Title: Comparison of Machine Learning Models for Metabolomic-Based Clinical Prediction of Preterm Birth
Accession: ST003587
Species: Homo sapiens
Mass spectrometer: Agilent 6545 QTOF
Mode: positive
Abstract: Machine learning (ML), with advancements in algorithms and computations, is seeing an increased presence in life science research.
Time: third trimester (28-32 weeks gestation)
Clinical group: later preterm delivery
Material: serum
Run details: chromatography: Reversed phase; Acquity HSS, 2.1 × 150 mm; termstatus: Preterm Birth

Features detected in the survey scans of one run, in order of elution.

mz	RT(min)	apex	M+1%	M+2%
247.129	8.93	8.6e2	-	-
602.445	8.93	7.9e2	35	-
351.176	8.93	7.6e2	-	-
607.401	8.94	4.4e3	27	-
289.137	8.94	3.1e3	-	-
569.328	8.94	1.8e3	31	-
353.093	8.94	1.8e3	-	-
276.195	8.94	1.1e3	-	-
257.115	8.94	1.0e3	-	-
423.197	8.94	8.1e2	-	-
271.086	8.94	2.5e3	16	32
327.192	8.94	1.8e3	23	-
285.146	8.94	1.8e3	-	-
220.934	8.94	1.1e3	-	-
273.143	8.94	1.1e3	-	-
284.116	8.94	1.1e3	-	-
369.127	8.94	1.0e3	-	-
294.937	8.94	9.4e2	-	-
265.072	8.94	8.9e2	-	-
483.254	8.94	8.6e2	-	-
254.083	8.94	8.0e2	-	-
405.223	8.94	7.8e2	-	-
295.110	8.94	7.5e2	-	-
90.976	8.95	3.2e3	-	-
238.111	8.95	2.8e3	14	-
278.208	8.95	2.6e3	22	-
197.084	8.95	2.4e3	12	-
421.119	8.95	1.9e3	-	-
203.102	8.95	1.9e3	-	-
107.967	8.95	1.5e3	-	-
243.090	8.95	1.4e3	-	-
288.921	8.95	1.4e3	-	-
396.240	8.95	1.0e3	-	-
243.941	8.95	1.0e3	-	-
299.105	8.95	1.0e3	-	-
333.058	8.95	9.9e2	-	-
306.205	8.95	8.5e2	-	-
333.164	8.95	8.0e2	-	-
401.045	8.95	7.7e2	-	-
297.109	8.95	2.5e3	-	-
244.128	8.95	1.8e3	-	-
519.252	8.95	1.1e3	-	-
256.083	8.95	7.2e2	-	-
299.080	8.96	3.0e3	-	-
365.192	8.96	1.6e3	20	-
287.159	8.96	7.7e2	-	-
447.195	8.96	2.5e3	21	-
357.202	8.96	2.4e3	18	-
341.132	8.96	1.5e3	-	-
319.150	8.97	2.2e3	-	-
420.257	8.97	1.4e3	26	-
309.145	8.97	8.0e2	-	-
297.145	8.97	4.4e3	17	-
235.166	8.97	2.8e3	17	-
191.179	8.97	2.7e3	17	-
353.192	8.97	1.4e3	-	-
249.182	8.97	1.1e3	-	-
144.585	8.98	9.9e2	-	-
135.116	8.98	9.6e2	-	-
153.127	8.98	9.4e2	-	-
153.590	8.98	8.0e2	-	-
465.244	8.98	7.4e2	-	-
505.179	8.98	7.4e2	-	-
274.179	8.99	2.2e3	17	-
518.323	8.99	1.0e3	-	-
119.085	9.00	2.5e3	-	-
600.375	9.00	9.4e2	-	-
851.396	9.00	5.9e3	41	10
558.419	9.00	8.9e2	-	-
135.080	9.00	8.8e2	-	-
520.321	9.00	8.0e2	-	-
253.630	9.01	5.1e3	27	-
460.268	9.01	2.9e3	-	-
363.176	9.01	1.9e3	22	-
285.203	9.01	1.2e3	-	-
234.148	9.01	1.0e3	-	-
281.137	9.01	7.9e2	-	-
563.375	9.01	5.9e3	-	-
227.082	9.01	1.5e3	-	-
329.208	9.02	2.0e3	-	-
295.189	9.02	2.4e3	19	-
187.585	9.03	1.8e3	20	-
564.377	9.03	1.5e3	-	-
310.234	9.03	1.1e3	-	-
569.327	9.04	2.6e3	29	-
298.176	9.04	1.9e3	23	-
393.221	9.04	4.5e3	17	-
369.225	9.04	4.1e3	17	8
186.185	9.05	3.8e3	11	-
321.166	9.05	8.1e2	-	-
176.143	9.05	3.8e3	-	-
498.307	9.05	1.3e3	-	-
224.603	9.05	1.2e3	34	-
542.326	9.05	1.0e3	-	-
204.090	9.05	8.1e2	-	-
212.200	9.06	8.8e2	-	-
476.293	9.07	2.0e3	23	-
224.142	9.07	7.5e2	-	-
111.116	9.07	7.1e2	-	-
239.161	9.07	2.6e3	13	-
247.166	9.07	2.0e3	-	-
578.361	9.08	8.7e2	58	-
122.096	9.09	1.3e3	-	-
476.796	9.10	9.8e2	-	-
451.803	9.10	8.6e2	-	-
251.162	9.11	8.1e2	-	-
198.185	9.11	7.6e2	-	-
219.137	9.11	1.0e3	-	-
241.119	9.11	7.4e2	-	-
454.281	9.12	2.3e3	50	-
333.166	9.12	2.1e3	21	-
190.159	9.12	3.4e3	-	-
556.349	9.12	9.5e2	54	-
514.393	9.13	1.1e3	30	-
323.153	9.13	1.3e3	-	-
292.190	9.13	9.0e2	-	-
494.322	9.14	2.3e3	22	14
197.593	9.14	1.4e3	-	-
278.638	9.15	2.2e3	32	-
276.195	9.15	2.0e3	17	-
307.223	9.15	1.2e3	-	-
266.639	9.15	7.5e2	-	-
540.304	9.15	2.9e3	23	-
497.270	9.15	1.6e3	29	-
516.304	9.15	8.5e2	-	-
429.790	9.16	9.8e2	-	-
425.213	9.17	3.3e3	18	-
432.268	9.17	2.8e3	49	-
303.192	9.17	1.7e3	20	-
423.233	9.17	3.8e3	20	-
337.197	9.17	7.5e2	-	-
335.161	9.18	3.6e3	21	-
425.248	9.18	1.1e3	-	-
534.336	9.18	9.4e2	49	-
279.155	9.19	7.6e2	-	-
564.304	9.20	2.4e3	34	-
290.638	9.20	2.1e3	36	-
470.366	9.20	8.6e2	-	-
410.757	9.20	1.2e3	33	-
797.521	9.20	9.8e2	-	-
365.170	9.21	1.1e3	24	30
153.573	9.21	7.5e2	-	-
593.367	9.21	7.4e2	-	-
353.207	9.21	2.6e3	17	-
495.189	9.21	8.9e2	-	-
177.104	9.21	7.3e2	-	-
135.116	9.22	4.1e3	12	-
407.777	9.22	8.6e2	50	-
249.145	9.22	7.9e2	-	-
445.278	9.22	2.9e3	24	-
242.117	9.22	2.6e3	31	-
209.189	9.22	2.1e3	20	-
297.241	9.22	1.7e3	22	-
427.267	9.22	1.2e3	-	-
360.309	9.22	1.0e3	-	-
121.101	9.22	7.6e2	-	-
462.304	9.22	7.5e2	-	-
483.225	9.23	7.7e2	-	-
410.255	9.23	3.2e3	-	-
253.215	9.23	2.7e3	17	-
235.166	9.23	2.5e3	-	-
175.604	9.23	1.1e3	-	-
288.253	9.23	7.6e2	-	-
511.286	9.26	2.8e3	23	-
289.236	9.26	2.6e3	18	-
145.122	9.26	2.1e3	-	-
278.174	9.26	9.2e2	-	-
73.064	9.26	1.2e3	-	-
388.242	9.27	2.7e3	42	-
753.494	9.27	1.8e3	-	-
186.185	9.28	4.1e3	11	-
227.200	9.28	2.0e3	18	-
571.354	9.29	1.1e3	-	-
376.304	9.30	1.3e3	21	-
310.200	9.30	1.2e3	-	-
279.098	9.31	3.1e3	21	-
351.155	9.31	1.3e3	20	-
239.161	9.31	1.1e3	-	-
549.842	9.31	7.8e2	-	-
295.189	9.31	2.5e3	19	-
111.116	9.31	1.3e3	-	-
330.226	9.31	1.3e3	-	-
199.169	9.31	1.3e3	-	-
301.131	9.31	7.9e2	-	-
313.200	9.32	1.2e3	-	-
148.580	9.32	1.1e3	-	-
358.258	9.32	9.0e2	-	-
211.132	9.32	7.5e2	-	-
266.639	9.33	5.0e3	31	-
549.341	9.33	1.4e3	-	-
431.296	9.34	5.4e3	23	-
423.233	9.34	1.0e3	-	-
261.182	9.35	7.6e2	-	-
709.469	9.37	4.0e3	31	8
366.229	9.37	8.2e2	-	-
326.195	9.37	2.5e3	-	-
365.171	9.37	1.2e3	29	-
527.328	9.38	2.2e3	46	-
357.277	9.39	2.5e3	23	-
336.164	9.39	9.2e2	-	-
354.227	9.39	7.3e2	35	-
236.640	9.39	7.2e2	-	-
511.286	9.39	2.6e3	25	-
415.210	9.39	1.4e3	-	-
353.228	9.39	1.3e3	-	-
365.190	9.39	7.5e2	-	-
329.207	9.41	3.2e3	-	-
524.850	9.41	8.5e2	-	-
445.197	9.41	7.3e2	-	-
274.179	9.42	1.1e3	-	-
660.487	9.42	8.8e2	-	-
439.228	9.43	4.2e3	20	-
439.263	9.43	1.3e3	25	-
349.197	9.43	3.4e3	19	-
186.185	9.43	1.3e3	-	-
291.155	9.44	2.1e3	18	-
161.096	9.44	9.2e2	-	-
337.195	9.44	7.5e2	-	-
198.601	9.44	1.5e3	27	-
666.446	9.44	1.5e3	-	-
505.817	9.44	1.4e3	-	-
219.114	9.45	1.5e3	33	-
505.314	9.46	2.9e3	19	-
367.207	9.46	1.9e3	24	-
478.291	9.46	1.3e3	-	-
305.207	9.46	1.2e3	-	-
665.443	9.47	6.0e3	-	-
259.166	9.47	1.9e3	-	-
485.144	9.47	1.1e3	-	-
325.176	9.47	1.2e3	-	-
502.837	9.47	1.0e3	-	-
513.243	9.48	1.4e3	27	-
281.173	9.48	9.9e2	-	-
337.103	9.49	2.5e3	22	-
333.166	9.50	2.8e3	16	-
387.270	9.50	1.1e3	-	-
483.303	9.52	3.4e3	52	-
502.291	9.52	1.1e3	32	-
317.171	9.52	5.4e3	16	-
346.132	9.52	2.7e3	21	58
288.632	9.52	1.2e3	44	-
368.114	9.53	3.8e3	16	59
239.127	9.53	1.9e3	16	-
332.137	9.53	1.2e3	-	-
311.196	9.53	7.5e2	-	-
480.824	9.53	1.3e3	56	-
233.151	9.53	1.1e3	-	-
616.461	9.53	9.5e2	-	-
482.323	9.55	4.9e3	-	-
504.304	9.55	2.2e3	-	-
260.639	9.55	1.3e3	41	-
283.187	9.55	1.1e3	-	-
568.337	9.55	1.1e3	36	-
200.201	9.56	1.2e3	-	-
209.153	9.57	9.5e2	-	-
566.320	9.57	4.8e3	26	-
292.148	9.57	1.0e3	-	-
236.640	9.58	2.1e3	35	-
622.389	9.58	8.6e2	-	-
291.646	9.59	3.1e3	-	-
461.790	9.59	2.0e3	31	-
458.811	9.59	1.4e3	55	-
307.188	9.59	8.7e2	-	-
461.289	9.60	4.1e3	-	-
600.876	9.62	7.2e2	-	-
377.191	9.62	7.1e2	-	-
189.090	9.62	7.1e2	-	-
347.181	9.63	2.3e3	16	-
439.777	9.63	1.6e3	-	-
347.160	9.63	1.0e3	-	-
481.276	9.63	1.8e3	27	-
271.136	9.63	1.4e3	29	-
168.578	9.63	1.3e3	33	-
359.218	9.63	1.2e3	-	-
282.623	9.63	7.4e2	-	-
291.192	9.64	7.3e2	-	-
547.283	9.64	4.0e3	35	9
258.623	9.64	2.4e3	41	-
313.096	9.64	2.0e3	17	-
335.217	9.64	1.8e3	18	-
485.309	9.64	1.8e3	-	-
311.125	9.64	1.5e3	-	-
252.126	9.64	1.1e3	-	-
211.100	9.64	9.2e2	-	-
500.273	9.65	3.9e3	20	-
367.207	9.65	1.6e3	22	-
439.235	9.65	1.5e3	28	-
475.226	9.65	1.3e3	-	-
600.375	9.65	1.2e3	33	-
572.435	9.65	1.1e3	-	-
285.101	9.65	9.7e2	-	-
226.950	9.65	7.4e2	-	-
439.276	9.65	3.9e3	14	-
448.289	9.65	1.6e3	30	-
578.362	9.65	1.4e3	-	-
855.562	9.66	9.0e2	-	-
270.623	9.66	1.6e3	-	-
575.884	9.66	7.4e2	66	-
524.273	9.67	2.3e3	-	-
503.319	9.67	9.5e2	-	-
140.068	9.68	3.3e3	-	-
293.150	9.68	1.5e3	-	-
436.798	9.68	1.4e3	-	-
423.197	9.68	9.3e2	-	-
578.863	9.68	8.4e2	41	-
334.198	9.68	4.6e3	-	-
294.206	9.69	1.6e3	-	-
303.646	9.69	1.4e3	49	-
627.297	9.69	3.5e3	-	-
678.294	9.69	8.8e2	-	-
288.633	9.70	4.3e3	-	-
287.632	9.70	2.3e3	28	-
547.296	9.70	1.4e3	40	-
483.247	9.70	1.0e3	-	-
619.255	9.70	8.5e2	-	-
801.986	9.70	4.2e3	95	-
798.977	9.70	1.5e3	92	-
550.301	9.70	1.2e3	56	-
621.280	9.70	1.1e3	-	-
281.643	9.70	8.2e2	-	-
604.290	9.71	2.2e3	31	-
548.297	9.71	1.7e3	76	-
546.794	9.71	1.2e3	47	108
271.657	9.71	9.7e2	45	-
559.295	9.71	8.9e2	-	-
287.129	9.71	2.3e3	28	-
289.631	9.71	1.9e3	34	-
564.305	9.71	7.3e2	-	-
200.201	9.72	2.9e3	-	-
289.134	9.72	1.6e3	-	-
810.977	9.72	1.0e3	79	-
607.400	9.72	9.6e2	-	-
551.312	9.73	4.5e3	57	-
813.986	9.73	2.3e3	82	-
811.537	9.73	1.8e3	43	-
558.292	9.73	1.6e3	38	-
563.311	9.73	1.3e3	46	-
825.985	9.73	9.9e2	80	-
560.297	9.73	9.8e2	57	-
563.374	9.74	1.5e3	31	-
634.307	9.74	1.5e3	28	-
300.632	9.74	1.5e3	46	-
255.193	9.74	4.9e3	14	-
299.632	9.74	7.3e2	-	-
519.348	9.75	2.4e3	-	-
972.576	9.75	1.5e3	40	-
628.296	9.75	1.1e3	27	-
651.296	9.75	9.8e2	31	-
414.785	9.75	1.1e3	-	-
417.263	9.76	3.8e3	17	-
553.871	9.76	1.0e3	-	-
475.322	9.76	3.3e3	28	-
448.289	9.76	9.7e2	-	-
470.367	9.76	9.0e2	-	-
305.135	9.76	8.7e2	-	-
431.296	9.77	5.9e3	21	-
341.207	9.77	1.1e3	-	-
140.068	9.78	3.3e3	-	-
426.341	9.78	8.1e2	-	-
236.221	9.78	1.5e3	-	-
219.195	9.79	3.0e3	11	-
314.340	9.79	1.1e3	22	-
528.408	9.79	9.3e2	-	-
556.349	9.80	2.4e3	44	-
417.765	9.80	1.6e3	-	-
149.023	9.80	8.2e2	-	-
454.290	9.81	1.5e3	32	-
495.254	9.81	7.1e2	-	-
273.109	9.82	5.1e3	12	-
363.176	9.82	1.9e3	21	-
532.360	9.82	8.2e2	-	-
534.838	9.83	1.8e3	-	-
437.192	9.84	1.7e3	21	-
347.161	9.84	1.1e3	21	-
534.336	9.84	3.1e3	-	-
767.511	9.84	2.9e3	37	10
202.591	9.84	2.8e3	20	-
391.163	9.85	1.9e3	25	-
179.588	9.85	1.1e3	28	-
223.104	9.85	7.8e2	-	-
395.250	9.85	3.5e3	14	-
531.858	9.85	1.3e3	-	-
311.197	9.86	1.4e3	-	-
379.207	9.87	3.8e3	19	-
325.197	9.87	2.9e3	17	-
508.337	9.87	7.6e2	-	-
297.146	9.89	9.7e2	-	-
509.845	9.89	1.6e3	55	-
395.751	9.89	1.4e3	-	-
271.187	9.89	1.3e3	-	-
339.213	9.91	4.2e3	17	-
333.166	9.92	9.2e2	-	-
347.217	9.92	7.6e2	-	-
512.323	9.93	3.6e3	56	-
365.192	9.93	9.7e2	-	-
651.409	9.94	8.2e2	61	-
723.485	9.95	5.0e3	32	-
373.237	9.95	1.0e3	40	-
489.338	9.95	4.1e3	-	-
315.194	9.95	1.8e3	-	-
